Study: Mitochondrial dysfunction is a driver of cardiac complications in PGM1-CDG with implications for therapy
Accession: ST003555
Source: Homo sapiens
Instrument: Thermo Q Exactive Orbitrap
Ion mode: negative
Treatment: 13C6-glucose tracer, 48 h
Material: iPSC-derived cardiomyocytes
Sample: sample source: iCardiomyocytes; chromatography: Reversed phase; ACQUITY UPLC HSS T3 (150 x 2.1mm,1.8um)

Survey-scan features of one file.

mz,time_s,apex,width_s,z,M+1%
435.287,1633,3.0e6,10,1,23
251.153,1635,2.7e6,11,1,16
325.159,1635,8.1e5,9,-,-
296.223,1635,6.2e5,13,-,-
607.506,1635,5.2e5,9,-,-
385.226,1635,4.5e5,18,-,-
326.316,1635,4.4e5,10,-,-
667.619,1636,6.0e5,11,-,-
329.244,1636,3.7e6,10,1,19
323.186,1636,1.5e6,10,1,20
227.213,1636,1.0e6,10,-,-
426.322,1636,6.9e5,13,-,-
364.260,1637,8.1e5,10,-,-
213.197,1637,6.9e5,9,-,-
375.278,1637,3.3e6,16,-,-
666.616,1637,1.5e6,9,-,-
238.181,1637,1.2e6,16,1,18
316.212,1637,1.1e6,15,-,-
377.275,1637,1.0e6,15,-,-
427.354,1637,4.6e5,26,-,-
385.307,1638,1.1e6,20,1,27
376.281,1639,7.5e5,14,-,-
190.124,1639,6.4e5,12,-,-
267.208,1639,6.1e5,13,-,-
410.255,1640,7.0e5,61,-,-
234.150,1640,9.0e5,16,-,-
595.506,1640,4.5e5,7,-,-
252.160,1641,2.1e6,18,1,18
224.166,1641,7.0e6,13,1,13
270.207,1641,5.9e6,20,1,15
328.212,1641,4.9e6,14,1,18
264.197,1641,3.6e6,18,1,17
339.301,1641,2.6e6,19,-,-
318.184,1641,2.4e6,13,1,16
609.522,1641,1.7e6,7,1,37
509.360,1642,2.7e6,14,1,34
495.344,1642,6.2e5,16,-,-
330.228,1643,4.1e6,20,1,19
283.110,1643,7.8e5,6,-,-
566.455,1643,5.0e5,20,-,-
340.304,1644,5.2e5,17,-,-
299.234,1644,3.2e6,14,1,18
570.486,1644,1.7e6,8,1,34
226.181,1644,7.7e5,36,-,-
499.376,1644,7.1e5,9,1,33
396.323,1644,6.8e5,14,-,-
389.302,1644,6.2e5,11,-,-
513.392,1645,3.6e6,9,1,29
312.179,1645,3.2e6,11,1,15
126.129,1645,3.1e6,11,1,8
329.208,1645,9.3e5,12,-,-
501.391,1645,6.2e5,9,-,-
326.164,1645,5.2e5,10,-,-
461.360,1645,5.0e5,7,-,-
494.397,1646,4.5e5,10,-,-
315.265,1647,5.9e5,22,-,-
328.249,1648,1.9e6,18,-,-
360.238,1648,7.2e5,17,-,-
298.221,1648,6.3e5,21,-,-
394.333,1648,5.5e5,9,-,-
444.308,1648,5.0e5,16,-,-
362.280,1648,1.5e6,12,1,21
290.176,1649,1.3e6,10,-,-
511.376,1649,6.7e5,12,-,-
420.323,1650,5.2e5,14,-,-
361.249,1651,4.5e5,14,-,-
254.212,1652,1.6e6,13,1,18
314.233,1652,2.2e6,15,1,16
338.289,1653,5.7e5,14,-,-
206.155,1654,9.6e6,13,1,13
193.123,1654,2.8e6,15,-,-
348.217,1654,1.3e6,12,1,20
287.222,1655,1.1e6,15,-,-
313.249,1655,1.1e6,12,-,-
413.338,1655,4.8e5,17,-,-
337.285,1656,2.5e6,15,-,-
381.275,1656,8.6e6,10,1,23
297.218,1656,3.2e6,21,-,-
292.192,1656,1.9e6,11,1,17
323.270,1656,4.5e5,24,-,-
341.244,1658,1.3e7,12,1,18
317.200,1658,1.1e6,9,-,-
508.376,1658,9.0e5,9,1,27
315.228,1658,9.0e5,13,-,-
268.228,1658,7.9e5,24,-,-
362.244,1658,5.4e5,9,-,-
281.223,1658,7.2e6,11,1,17
293.187,1658,6.6e5,14,-,-
277.181,1659,2.9e6,10,1,18
294.207,1659,1.7e6,14,1,15
321.254,1660,1.1e6,12,1,21
357.311,1661,6.3e5,13,-,-
394.260,1662,2.7e6,14,1,28
316.249,1662,1.7e6,14,1,22
327.228,1662,1.1e6,14,-,-
421.271,1662,6.0e5,20,-,-
437.339,1662,1.4e6,15,-,-
271.191,1662,4.7e5,10,-,-
365.280,1663,1.1e6,21,1,23
345.239,1663,4.8e5,19,-,-
408.309,1663,1.0e6,13,1,19
283.191,1663,7.4e5,11,-,-
282.198,1663,4.7e5,19,-,-
238.258,1664,6.9e5,27,-,-
364.210,1665,2.2e6,10,1,17
279.207,1665,1.1e6,20,-,-
564.439,1665,7.5e5,7,1,44
579.512,1665,6.1e5,9,1,33
609.522,1665,4.9e5,10,-,-
73.030,1665,2.7e6,167,-,-
565.423,1665,1.8e6,7,1,39
277.144,1666,1.9e6,28,1,17
279.244,1666,1.3e6,13,1,19
192.139,1666,6.8e6,14,1,14
338.233,1666,5.9e6,12,1,22
395.364,1666,5.4e5,19,-,-
268.155,1666,5.0e5,19,-,-
409.343,1668,1.0e7,13,1,25
272.223,1668,3.8e6,14,1,16
358.259,1668,2.8e6,14,1,17
337.249,1668,2.3e6,15,-,-
172.134,1669,1.9e6,14,1,10
256.228,1669,1.3e6,17,1,16
332.186,1669,1.3e6,20,-,-
497.168,1669,5.1e5,13,-,-
239.165,1670,6.0e5,12,-,-
243.196,1670,4.5e5,10,-,-
313.213,1671,1.0e6,16,-,-
295.239,1671,9.9e5,22,1,19
250.145,1671,9.8e5,18,-,-
373.270,1671,6.7e5,33,-,-
307.202,1671,6.1e5,13,-,-
294.218,1671,6.3e5,13,-,-
288.218,1673,7.2e5,13,-,-
338.252,1673,4.6e5,14,-,-
397.271,1674,8.1e5,68,1,30
335.270,1675,8.9e5,42,-,-
427.318,1677,8.2e5,33,-,-
484.412,1677,6.9e5,13,1,33
445.200,1677,6.1e5,11,-,-
395.291,1677,3.2e6,21,1,22
498.355,1677,1.2e6,11,1,27
294.243,1677,7.5e5,12,-,-
311.234,1677,6.5e5,43,-,-
366.265,1677,5.8e5,12,-,-
437.302,1678,1.2e6,18,1,35
336.218,1678,5.5e5,124,-,-
439.281,1678,4.7e5,21,-,-
308.223,1680,2.6e6,12,1,20
190.258,1681,1.1e6,11,-,-
383.327,1681,8.3e5,13,-,-
428.313,1681,8.8e5,17,-,-
284.242,1681,5.0e5,10,-,-
103.040,1682,6.1e6,18,1,4
383.255,1682,2.5e6,12,1,20
343.259,1683,5.2e6,12,1,19
323.233,1683,3.8e6,10,1,21
283.239,1683,3.2e6,12,-,-
302.233,1683,6.3e5,9,-,-
396.275,1684,1.6e6,25,1,24
357.239,1684,1.5e6,16,1,20
359.254,1684,2.2e6,16,1,17
259.181,1684,9.5e5,10,-,-
413.302,1685,2.8e6,18,-,-
263.213,1685,5.9e6,10,1,17
353.280,1685,2.0e6,18,1,22
262.181,1685,1.1e6,23,-,-
355.259,1686,2.7e6,27,1,21
338.233,1686,7.8e6,10,1,19
249.149,1686,2.0e6,10,1,19
414.305,1686,6.1e5,16,-,-
194.155,1686,5.7e5,17,-,-
171.139,1687,5.6e6,13,1,10
320.223,1687,1.6e6,31,1,22
311.270,1687,1.0e6,15,-,-
441.297,1687,6.2e5,22,-,-
317.200,1688,8.7e5,8,-,-
383.291,1688,5.5e5,27,-,-
142.124,1688,1.4e7,3,-,-
281.223,1688,1.3e7,10,1,19
341.244,1688,1.2e7,10,1,20
479.313,1688,1.3e6,17,1,26
252.197,1689,5.3e6,13,1,17
207.150,1689,6.9e5,19,-,-
244.192,1689,4.5e5,12,-,-
330.228,1689,3.4e6,15,-,-
250.181,1689,1.0e6,23,-,-
282.197,1689,5.7e5,8,-,-
372.239,1690,7.9e5,23,-,-
583.434,1690,7.1e5,6,1,36
325.213,1690,4.8e5,21,-,-
248.165,1691,1.6e7,11,1,17
328.212,1691,7.4e6,15,1,20
509.360,1691,5.0e6,11,1,29
370.223,1691,1.8e6,11,1,21
384.239,1691,1.1e6,14,-,-
386.254,1691,8.8e5,16,-,-
331.231,1691,6.0e5,14,-,-
437.339,1691,5.7e5,12,-,-
531.381,1691,5.2e5,6,-,-
442.317,1691,4.8e5,10,-,-
139.077,1692,1.0e7,10,1,8
299.234,1692,6.1e6,13,1,18
565.423,1692,2.4e6,6,1,31
370.259,1692,1.3e6,18,1,23
126.093,1692,1.1e6,13,-,-
111.082,1692,8.6e5,15,-,-
283.204,1692,6.8e5,11,-,-
417.276,1692,5.7e5,24,-,-
318.183,1692,6.1e6,11,1,18
183.139,1692,1.9e6,15,-,-
368.244,1692,1.3e6,78,-,-
328.249,1693,8.5e6,11,1,19
268.228,1693,1.8e6,16,1,12
398.255,1693,7.2e5,20,-,-
400.270,1693,4.5e5,52,-,-
315.228,1694,4.5e5,16,-,-
409.307,1694,1.1e7,10,1,26
692.522,1694,8.2e5,7,1,45
309.254,1694,8.1e5,13,-,-
567.439,1694,7.0e5,11,1,32
317.139,1694,4.5e5,9,-,-
405.260,1694,4.5e5,11,-,-
141.092,1695,9.9e6,25,-,-
325.249,1695,4.5e6,11,1,20
324.217,1695,3.4e6,12,1,24
439.318,1695,6.4e5,22,-,-
320.199,1696,1.4e6,17,-,-
322.196,1696,5.3e5,14,-,-
266.232,1696,4.4e5,8,-,-
252.160,1696,2.0e6,13,1,15
347.233,1697,5.3e5,13,-,-
182.119,1697,4.8e5,18,-,-
427.282,1697,2.6e6,14,1,24
511.376,1697,1.0e6,16,1,35
328.223,1698,1.6e6,14,1,17
282.201,1699,7.4e5,3,-,-
337.285,1700,4.0e6,11,1,21
310.238,1700,3.0e6,10,1,18
220.134,1700,1.7e6,11,-,-
284.214,1700,9.3e5,4,-,-
264.197,1701,6.1e6,13,1,17
294.207,1701,1.4e6,15,-,-
429.334,1701,4.7e5,17,-,-
314.078,1702,5.8e5,10,-,-
358.259,1703,4.9e6,14,1,20
313.078,1703,3.3e6,9,1,7
285.207,1703,2.5e6,9,1,16
309.207,1703,2.0e6,10,1,18
463.318,1703,1.7e6,12,-,-
361.270,1703,6.8e5,11,-,-
287.234,1703,5.7e5,11,-,-
298.238,1703,4.7e5,14,-,-
359.083,1703,4.6e5,32,-,-
130.944,1703,1.6e7,13,-,-
419.105,1704,7.6e5,36,-,-
371.327,1704,4.6e6,13,1,22
332.223,1705,1.3e6,12,1,20
392.364,1706,7.5e5,9,-,-
452.386,1706,5.9e5,12,1,30
407.291,1707,1.7e6,13,-,-
314.233,1708,4.3e6,11,1,19
270.207,1708,1.5e6,14,1,18
130.944,1709,1.5e7,5,-,-
351.264,1709,1.5e7,12,1,23
254.212,1709,1.1e6,9,-,-
387.241,1709,4.6e5,16,-,-
425.302,1709,3.8e6,12,1,25
222.150,1709,1.2e6,17,-,-
128.108,1710,2.2e6,14,-,-
269.212,1711,1.4e6,10,1,20
453.370,1711,9.5e6,14,1,26
393.348,1711,5.2e6,14,1,26
355.296,1711,5.5e5,16,-,-
349.285,1712,6.9e5,20,-,-
130.944,1712,1.6e7,5,-,-
429.325,1712,6.2e5,14,1,43
266.212,1713,1.4e7,14,1,17
302.189,1713,1.5e6,14,1,26
533.433,1713,8.4e5,10,1,34
257.212,1713,6.4e5,10,-,-
394.279,1713,4.8e5,14,-,-
435.323,1714,4.8e5,16,-,-
393.275,1715,2.1e6,14,-,-
326.241,1715,5.7e5,12,-,-
467.313,1715,5.2e5,22,-,-
363.264,1715,1.4e6,12,1,19
185.155,1716,2.3e6,14,-,-
423.286,1716,1.5e6,13,1,27
451.318,1716,1.1e6,23,1,26
362.196,1716,8.9e5,12,-,-
195.139,1716,5.4e5,9,-,-
382.259,1717,7.7e5,24,-,-
130.944,1718,1.4e7,3,-,-
233.155,1718,4.8e6,12,1,15
322.238,1718,8.4e5,24,-,-
378.265,1718,5.3e5,16,-,-
369.275,1719,4.2e6,14,1,23
346.202,1719,3.4e6,13,1,22
370.259,1719,1.8e6,11,1,21
309.254,1719,1.0e6,13,-,-
411.286,1719,2.6e6,57,1,27
343.231,1720,2.0e6,14,1,9
477.334,1720,1.8e6,12,1,31
464.302,1720,1.1e6,10,-,-
350.233,1720,1.4e6,14,1,24
318.184,1720,6.4e5,14,-,-
401.302,1722,9.8e5,13,-,-
302.233,1722,9.4e5,14,-,-
493.365,1722,8.6e5,18,-,-
234.186,1724,1.7e6,12,1,15
295.239,1724,9.2e5,12,-,-
323.233,1724,7.4e5,16,-,-
398.291,1724,1.4e6,26,1,23
371.255,1724,1.2e6,20,-,-
423.323,1724,1.1e6,36,-,-
141.017,1726,1.4e7,95,-,-
299.234,1726,2.4e6,13,1,17
429.297,1726,9.5e5,23,1,27
415.318,1726,1.6e6,27,1,22
384.275,1726,1.1e6,23,1,24
457.328,1726,5.7e5,12,-,-
354.264,1727,2.0e6,24,1,20
333.254,1728,4.5e5,20,-,-
352.249,1728,2.9e6,15,1,20
279.196,1728,7.6e5,10,-,-
262.181,1729,9.8e5,13,-,-
130.944,1730,1.4e7,3,-,-
269.212,1730,8.5e5,16,-,-
379.260,1730,6.6e5,36,-,-
298.238,1730,4.9e5,14,-,-
444.308,1730,2.1e6,16,1,19
346.259,1730,1.5e6,13,1,18
384.286,1730,8.9e5,17,1,21
399.286,1731,4.2e6,12,1,23
480.345,1731,5.7e5,13,-,-
247.170,1731,9.3e5,8,-,-
169.018,1732,1.2e6,323,-,-
206.287,1732,6.2e5,9,-,-
130.944,1732,1.4e7,9,-,-
297.153,1733,1.3e7,12,1,17
419.291,1733,1.2e6,42,1,27
296.223,1733,1.1e6,13,1,21
254.249,1733,5.5e5,9,-,-
357.275,1734,2.5e6,12,1,21
311.222,1735,1.9e6,10,1,22
396.275,1735,1.4e6,38,-,-
336.301,1735,5.0e5,14,-,-
339.265,1737,5.7e5,20,-,-
436.391,1737,4.5e5,10,-,-
197.155,1738,1.5e6,14,-,-
401.338,1738,1.2e6,20,1,24
340.249,1739,8.8e5,28,-,-
206.155,1739,7.4e5,20,-,-
400.307,1739,6.4e5,14,-,-
392.244,1739,6.3e5,10,-,-
343.296,1740,7.0e5,14,-,-
130.944,1741,1.3e7,4,-,-
466.366,1742,7.3e5,12,1,27
405.276,1742,5.2e5,24,-,-
437.339,1743,3.0e6,11,1,28
265.228,1743,9.9e5,16,1,17
339.301,1743,8.1e5,21,-,-
477.298,1743,5.0e5,14,-,-
318.207,1744,5.9e5,17,-,-
359.254,1745,1.6e6,15,1,19
400.326,1745,8.3e5,18,-,-
263.165,1745,7.0e5,11,-,-
309.174,1745,3.1e6,9,1,13
475.318,1745,5.3e5,28,-,-
221.155,1746,7.2e5,11,-,-
324.254,1746,7.1e5,17,-,-
394.352,1746,6.8e5,21,-,-
362.269,1746,6.8e5,24,-,-
130.944,1746,1.3e7,5,-,-
308.223,1746,5.9e5,17,-,-
295.227,1747,2.4e6,12,1,20
465.334,1748,2.8e6,12,1,29
441.297,1748,1.5e6,14,1,22
433.307,1748,1.9e6,10,1,28
493.329,1749,6.6e5,15,-,-
434.303,1749,1.0e6,10,1,23
425.302,1750,1.4e7,10,1,26
453.297,1750,7.6e5,13,1,30
592.434,1750,5.5e5,10,-,-
271.228,1751,4.5e6,12,1,16
323.233,1751,1.5e6,9,1,18
477.334,1751,1.4e6,23,1,33
401.258,1751,1.0e6,16,-,-
367.296,1751,6.5e5,25,-,-
338.270,1752,8.6e5,20,-,-
399.286,1753,2.3e6,15,1,24
336.254,1754,1.4e6,40,-,-
330.228,1754,1.1e6,16,-,-
185.155,1754,2.0e6,11,1,11
479.386,1754,6.3e5,29,-,-
409.343,1755,9.5e5,13,-,-
234.114,1755,5.9e5,10,-,-
268.228,1756,6.4e6,11,1,18
284.223,1756,3.1e6,19,-,-
